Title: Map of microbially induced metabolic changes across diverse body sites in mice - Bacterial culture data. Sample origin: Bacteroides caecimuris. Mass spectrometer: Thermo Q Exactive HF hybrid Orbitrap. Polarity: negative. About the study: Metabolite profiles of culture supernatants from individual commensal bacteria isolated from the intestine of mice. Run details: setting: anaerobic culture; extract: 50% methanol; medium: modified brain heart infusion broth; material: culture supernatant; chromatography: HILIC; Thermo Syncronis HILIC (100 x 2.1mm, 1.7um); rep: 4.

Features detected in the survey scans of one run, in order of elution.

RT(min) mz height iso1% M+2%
6.88 329.110 3.2e4 - -
6.88 300.883 3.1e4 - -
6.88 424.831 3.0e4 - -
6.88 358.841 2.4e4 - -
6.88 440.805 2.3e4 - -
6.88 586.239 1.8e4 37 -
6.88 112.993 1.7e4 - -
6.88 368.870 1.6e4 - -
6.88 336.166 1.4e4 - -
6.88 508.792 1.3e4 - -
6.89 364.876 1.1e5 - -
6.89 112.963 9.7e4 - -
6.89 254.904 9.3e4 - -
6.89 432.863 5.0e4 - -
6.89 380.850 4.7e4 - -
6.89 324.888 4.2e4 - -
6.89 459.226 4.1e4 22 -
6.89 434.860 3.8e4 - -
6.89 500.850 3.1e4 - -
6.89 256.901 3.0e4 - -
6.89 316.873 3.0e4 - -
6.89 382.847 3.0e4 - -
6.89 438.808 2.4e4 - -
6.89 450.834 2.4e4 - -
6.89 456.049 2.0e4 - -
6.89 490.821 2.0e4 - -
6.89 338.865 1.9e4 - -
6.89 502.847 1.8e4 - -
6.89 492.818 1.8e4 - -
6.89 112.995 1.5e4 - -
6.89 406.852 1.2e4 - -
6.89 318.870 1.2e4 - -
6.90 384.860 2.7e4 - -
6.90 516.824 1.9e4 - -
6.90 460.863 1.8e4 - -
6.90 229.154 1.8e4 - -
6.90 392.006 1.6e4 - -
6.90 112.977 1.6e4 - -
6.90 568.837 1.5e4 - -
6.90 584.811 1.4e4 - -
6.90 518.821 1.3e4 - -
6.91 442.892 9.3e4 7 35
6.91 390.879 8.1e4 - -
6.91 458.866 5.6e4 - -
6.91 510.879 5.4e4 - -
6.91 180.066 3.3e4 - -
6.91 392.876 2.3e4 - -
6.91 474.839 1.3e4 - -
6.93 157.870 4.2e4 - -
6.93 112.975 1.7e4 - -
6.93 277.019 1.5e4 - -
6.93 324.019 1.3e4 - -
6.93 528.850 1.3e4 - -
6.94 578.866 2.4e4 - -
6.94 214.048 1.8e4 - -
6.94 459.993 1.4e4 - -
6.94 351.149 1.3e4 - -
6.94 497.079 1.2e4 - -
6.95 334.048 1.0e5 9 -
6.95 402.035 5.8e4 10 -
6.95 529.283 4.9e4 - -
6.95 344.003 4.6e4 - -
6.95 470.022 4.1e4 - -
6.95 596.267 4.0e4 33 -
6.95 216.134 3.8e4 - -
6.95 526.853 3.2e4 - -
6.95 594.840 1.9e4 - -
6.95 664.255 1.5e4 - -
6.95 429.092 1.5e4 - -
6.95 274.021 1.4e4 - -
6.95 350.095 1.3e4 - -
6.95 130.059 1.2e4 - -
6.95 262.139 1.2e4 - -
6.96 361.105 4.7e4 - -
6.96 328.113 3.7e4 20 -
6.96 411.990 3.4e4 - -
6.96 363.113 3.1e4 - -
6.96 479.977 3.1e4 - -
6.96 159.869 2.9e4 - -
6.96 484.868 2.9e4 - -
6.96 538.009 2.8e4 - -
6.96 605.997 2.1e4 - -
6.96 292.985 2.0e4 - -
6.96 254.161 1.9e4 - -
6.96 672.856 1.8e4 - -
6.96 547.965 1.7e4 - -
6.96 418.009 1.7e4 - -
6.96 419.137 1.6e4 - -
6.96 485.996 1.5e4 - -
6.96 553.983 1.5e4 - -
6.96 350.022 1.4e4 - -
6.96 512.876 1.4e4 - -
6.97 196.946 9.2e4 - -
6.97 130.957 4.9e4 - -
6.97 604.869 4.4e4 - -
6.97 348.894 4.1e4 - -
6.97 416.881 3.2e4 - -
6.97 488.059 2.7e4 - -
6.97 129.975 1.7e4 - -
6.97 151.996 1.6e4 - -
6.97 431.100 1.5e4 - -
6.97 360.972 1.4e4 - -
6.97 556.046 1.2e4 - -
6.97 287.970 1.2e4 - -
6.98 394.889 1.0e5 - -
6.98 295.126 8.1e4 16 -
6.98 536.881 7.7e4 9 9
6.98 588.895 6.4e4 9 -
6.98 462.876 3.1e4 - -
6.98 280.907 2.4e4 - -
6.98 552.855 2.2e4 - -
6.98 656.882 1.9e4 - -
6.98 395.955 1.7e4 - -
6.98 620.843 1.6e4 - -
6.98 181.965 1.5e4 - -
6.99 259.981 3.8e4 - -
6.99 327.968 2.8e4 - -
6.99 342.875 1.8e4 - -
6.99 303.971 1.2e4 - -
7.00 113.008 1.1e5 - -
7.00 102.948 7.7e4 - -
7.00 534.064 2.1e4 - -
7.00 226.799 2.0e4 - -
7.00 150.055 1.8e4 - -
7.00 112.995 1.7e4 - -
7.00 530.863 1.6e4 - -
7.01 84.990 8.6e4 - -
7.01 224.998 1.8e4 - -
7.01 344.217 1.8e4 - -
7.01 129.962 1.5e4 - -
7.01 345.001 1.3e4 - -
7.02 423.017 8.8e4 17 6
7.02 278.074 7.7e4 10 -
7.02 329.027 6.6e4 12 28
7.02 543.017 5.9e4 16 -
7.02 491.004 5.9e4 16 -
7.02 261.040 5.7e4 - -
7.02 429.152 4.7e4 25 -
7.02 293.050 4.0e4 - -
7.02 497.139 3.2e4 - -
7.02 558.991 2.7e4 - -
7.02 397.014 2.7e4 - -
7.02 225.063 2.6e4 - -
7.02 346.061 2.0e4 - -
7.02 465.001 2.0e4 - -
7.02 112.977 2.0e4 - -
7.02 112.975 1.9e4 - -
7.02 116.050 1.6e4 - -
7.02 565.126 1.6e4 - -
7.02 484.985 1.5e4 - -
7.02 556.174 1.5e4 - -
7.02 263.037 1.5e4 - -
7.02 309.024 1.4e4 - -
7.04 349.011 3.9e4 - -
7.04 611.004 3.2e4 - -
7.04 416.998 2.7e4 - -
7.04 488.187 2.3e4 - -
7.04 626.978 1.8e4 - -
7.04 678.991 1.6e4 - -
7.04 249.087 1.3e4 - -
7.06 249.807 2.3e4 - -
7.07 113.007 1.1e5 - -
7.07 159.869 4.3e4 - -
7.07 376.186 4.1e4 22 -
7.07 112.962 3.5e4 - -
7.07 410.863 2.2e4 - -
7.07 482.051 1.9e4 - -
7.07 112.977 1.6e4 - -
7.08 113.008 7.5e4 - -
7.09 112.963 1.1e5 - -
7.09 249.807 2.1e4 - -
7.09 569.255 1.9e4 25 -
7.10 372.212 1.2e4 - -
7.10 354.129 1.2e4 - -
7.11 319.075 1.2e5 10 8
7.11 419.991 1.1e5 9 -
7.11 293.972 9.9e4 9 -
7.11 232.004 9.1e4 7 6
7.11 401.196 6.5e4 16 -
7.11 487.978 5.4e4 12 -
7.11 367.978 5.3e4 - -
7.11 206.001 3.6e4 - -
7.11 435.965 3.5e4 - -
7.11 299.991 3.5e4 - -
7.11 387.062 3.0e4 - -
7.11 429.947 2.9e4 - -
7.11 555.966 2.5e4 - -
7.11 356.138 2.5e4 - -
7.11 503.952 2.5e4 - -
7.11 260.056 2.2e4 - -
7.11 497.934 1.9e4 - -
7.11 455.049 1.8e4 - -
7.11 341.975 1.6e4 - -
7.11 571.939 1.5e4 - -
7.11 288.122 1.5e4 - -
7.11 399.090 1.3e4 - -
7.11 623.953 1.3e4 - -
7.11 217.029 1.3e4 - -
7.13 113.007 9.4e4 - -
7.13 299.113 5.9e4 12 20
